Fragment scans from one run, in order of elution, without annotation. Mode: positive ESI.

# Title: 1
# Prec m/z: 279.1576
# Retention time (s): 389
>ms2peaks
[149.0233,100]
[277.1803,53]
[213.9222,42]
[162.9969,39]
[143.1177,37]
[214.0842,34]
[257.0807,34]
[231.1805,32]
[179.9610,32]
[205.0820,32]

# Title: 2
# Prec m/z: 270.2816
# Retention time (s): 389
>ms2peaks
[125.0621,100]
[149.0437,98]
[129.0592,93]
[97.1017,84]
[228.2430,84]
[233.8538,80]
[268.1512,78]
[255.1699,76]
[109.1051,73]
[184.1145,73]

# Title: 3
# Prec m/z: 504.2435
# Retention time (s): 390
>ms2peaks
[485.2886,100]
[173.0583,91]
[291.2321,84]
[437.2163,81]
[485.8455,80]
[323.0947,77]
[371.1628,75]
[389.2130,75]
[267.1090,73]
[502.2600,70]

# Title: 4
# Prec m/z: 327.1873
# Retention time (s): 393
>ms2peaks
[286.3155,100]
[207.1077,94]
[285.2763,91]
[243.9482,85]
[286.0936,85]
[269.2276,81]
[303.2813,79]
[113.9745,78]
[209.1776,74]
[251.2564,71]

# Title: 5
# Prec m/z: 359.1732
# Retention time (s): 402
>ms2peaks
[272.1760,100]
[231.1360,64]
[313.1745,62]
[273.1781,31]
[342.2092,15]
[301.1754,14]
[357.2710,14]
[158.9649,13]
[154.9685,12]
[238.1211,12]

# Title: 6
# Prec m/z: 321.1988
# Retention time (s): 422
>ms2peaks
[319.2224,100]
[301.1468,32]
[319.1456,30]
[269.1524,29]
[219.1364,29]
[133.1055,27]
[152.0887,27]
[188.1325,27]
[223.0302,26]
[168.0714,25]

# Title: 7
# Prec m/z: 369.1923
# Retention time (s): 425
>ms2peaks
[367.2238,100]
[327.2203,32]
[328.2339,29]
[367.2682,23]
[350.2719,22]
[133.1032,19]
[293.9454,18]
[129.0978,17]
[300.2048,17]
[301.9658,17]

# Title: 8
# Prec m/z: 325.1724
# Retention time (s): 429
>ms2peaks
[285.2839,100]
[286.3081,67]
[293.6960,49]
[307.2409,49]
[260.9301,46]
[217.1962,45]
[237.8940,45]
[171.1149,42]
[225.1279,41]
[267.0830,41]

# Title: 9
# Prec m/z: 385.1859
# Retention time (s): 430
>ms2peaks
[298.1905,100]
[257.1511,69]
[339.1930,21]
[315.1947,18]
[217.1195,13]
[299.1960,13]
[244.1427,11]
[258.1532,10]
[367.2237,9]
[297.1831,8]

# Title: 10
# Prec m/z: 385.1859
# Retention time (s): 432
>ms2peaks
[339.1938,100]
[298.1904,63]
[257.1530,35]
[340.1981,26]
[367.2238,21]
[315.1926,13]
[297.1812,13]
[299.1941,13]
[178.0947,11]
[368.2341,10]

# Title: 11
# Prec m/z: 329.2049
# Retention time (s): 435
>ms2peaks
[327.2310,100]
[159.1161,73]
[145.1021,70]
[327.1906,52]
[199.1490,51]
[265.1969,51]
[284.2148,51]
[273.1861,51]
[117.0679,48]
[201.1687,47]

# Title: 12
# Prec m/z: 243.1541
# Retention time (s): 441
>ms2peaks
[228.1667,100]
[200.1284,80]
[213.1337,66]
[186.1143,54]
[210.1081,36]
[173.0899,32]
[217.0497,31]
[147.0535,31]
[95.0984,30]
[171.0933,30]

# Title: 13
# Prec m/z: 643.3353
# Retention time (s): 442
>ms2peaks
[337.2337,100]
[235.1299,62]
[329.1719,47]
[236.1344,17]
[330.1745,17]
[338.2378,16]
[319.2215,6]
[339.2386,4]
[217.0492,3]
[250.8148,3]

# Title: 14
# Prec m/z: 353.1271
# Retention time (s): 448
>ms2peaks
[271.0930,100]
[272.0967,59]
[351.1865,58]
[151.0990,46]
[315.1619,44]
[235.0853,44]
[161.1428,42]
[331.2968,42]
[220.9349,39]
[350.2668,39]

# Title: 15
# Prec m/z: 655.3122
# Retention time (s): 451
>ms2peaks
[353.1714,100]
[354.1745,45]
[325.2118,37]
[189.0173,25]
[271.0943,23]
[371.1691,15]
[353.2510,14]
[319.2257,13]
[220.9428,10]
[364.9911,9]

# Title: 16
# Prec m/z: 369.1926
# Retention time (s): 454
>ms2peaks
[309.2190,100]
[310.2213,23]
[367.2243,11]
[269.2263,6]
[311.2237,6]
[287.2376,5]
[171.1164,5]
[161.1286,4]
[147.1171,4]
[131.0836,4]

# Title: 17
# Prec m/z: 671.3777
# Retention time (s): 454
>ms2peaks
[369.2398,100]
[309.2175,59]
[370.2421,47]
[325.2131,29]
[310.2198,25]
[326.2167,16]
[373.1945,14]
[371.2466,13]
[367.2203,11]
[159.1193,9]

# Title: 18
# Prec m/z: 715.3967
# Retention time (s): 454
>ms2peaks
[369.2394,100]
[309.2191,33]
[370.2435,18]
[367.2270,13]
[371.2481,10]
[310.2209,10]
[189.1628,6]
[368.2211,6]
[159.1154,6]
[269.2250,6]

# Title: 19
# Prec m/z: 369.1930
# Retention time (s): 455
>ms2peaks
[309.2181,100]
[310.2215,19]
[367.2217,16]
[269.2224,11]
[311.2223,5]
[147.1164,4]
[288.2456,4]
[151.1134,3]
[350.2621,3]
[145.1012,3]

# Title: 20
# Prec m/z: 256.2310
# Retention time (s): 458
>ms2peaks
[247.1786,100]
[98.0670,76]
[254.1665,71]
[144.9927,68]
[111.1202,63]
[219.1539,62]
[254.2522,62]
[177.1664,60]
[237.1704,60]
[173.1553,58]

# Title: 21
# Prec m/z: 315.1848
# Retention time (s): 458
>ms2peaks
[296.1157,100]
[169.0971,82]
[313.2056,82]
[131.0905,79]
[209.1026,79]
[273.2289,75]
[135.9350,67]
[167.0770,66]
[227.0630,61]
[173.0009,59]

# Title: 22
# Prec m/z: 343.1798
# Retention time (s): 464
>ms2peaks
[341.2669,100]
[341.2088,70]
[185.1476,45]
[291.8613,45]
[185.1043,43]
[229.1171,42]
[115.0383,41]
[325.2773,41]
[238.0356,40]
[272.9004,39]

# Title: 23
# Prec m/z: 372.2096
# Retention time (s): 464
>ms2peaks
[370.2542,100]
[146.1020,60]
[117.0672,43]
[184.9663,43]
[156.0979,39]
[169.1005,39]
[288.9517,39]
[370.2861,38]
[144.0598,37]
[155.1099,37]

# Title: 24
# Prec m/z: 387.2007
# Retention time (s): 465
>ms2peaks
[258.1593,100]
[299.1627,90]
[217.1200,55]
[369.2381,33]
[300.1659,25]
[259.1613,19]
[218.1265,15]
[275.1669,15]
[257.1490,14]
[135.0776,11]

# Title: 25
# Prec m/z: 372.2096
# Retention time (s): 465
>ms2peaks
[131.0839,100]
[255.1419,91]
[185.1343,79]
[129.0686,77]
[209.1376,62]
[224.1195,59]
[343.2377,59]
[210.0451,55]
[235.1129,55]
[238.1495,53]

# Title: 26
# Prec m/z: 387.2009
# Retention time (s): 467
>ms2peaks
[299.1611,100]
[217.1206,53]
[258.1590,52]
[300.1653,25]
[369.2394,24]
[370.2431,15]
[259.1613,14]
[287.1620,14]
[218.1267,9]
[385.2787,8]

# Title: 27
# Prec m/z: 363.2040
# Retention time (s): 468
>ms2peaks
[234.1582,100]
[275.1617,91]
[345.2363,21]
[235.1599,17]
[233.1509,15]
[276.1661,15]
[322.2727,12]
[303.2346,10]
[245.1490,9]
[121.0239,8]

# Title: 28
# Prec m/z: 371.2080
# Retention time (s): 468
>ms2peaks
[369.2339,100]
[181.1047,49]
[355.0647,33]
[135.0802,29]
[143.0868,29]
[175.1300,29]
[308.2115,29]
[165.0894,28]
[326.2209,28]
[200.1534,28]

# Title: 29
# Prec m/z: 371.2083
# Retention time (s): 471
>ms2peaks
[369.2396,100]
[147.1161,51]
[353.2518,44]
[307.2047,29]
[301.1602,28]
[169.0840,28]
[189.1322,28]
[155.0848,27]
[188.1159,25]
[83.9205,24]

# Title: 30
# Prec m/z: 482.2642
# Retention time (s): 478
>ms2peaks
[315.1942,100]
[143.0863,29]
[316.1968,28]
[253.1985,28]
[345.2395,26]
[297.1846,24]
[197.1304,24]
[183.1172,23]
[340.2065,18]
[141.0757,17]

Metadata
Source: Cyanobacteria
MS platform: maXis
Preparation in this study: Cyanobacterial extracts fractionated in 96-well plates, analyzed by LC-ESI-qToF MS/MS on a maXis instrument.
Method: LC-ESI-qToF MS/MS, maXis
Dataset: Cyanobacteria
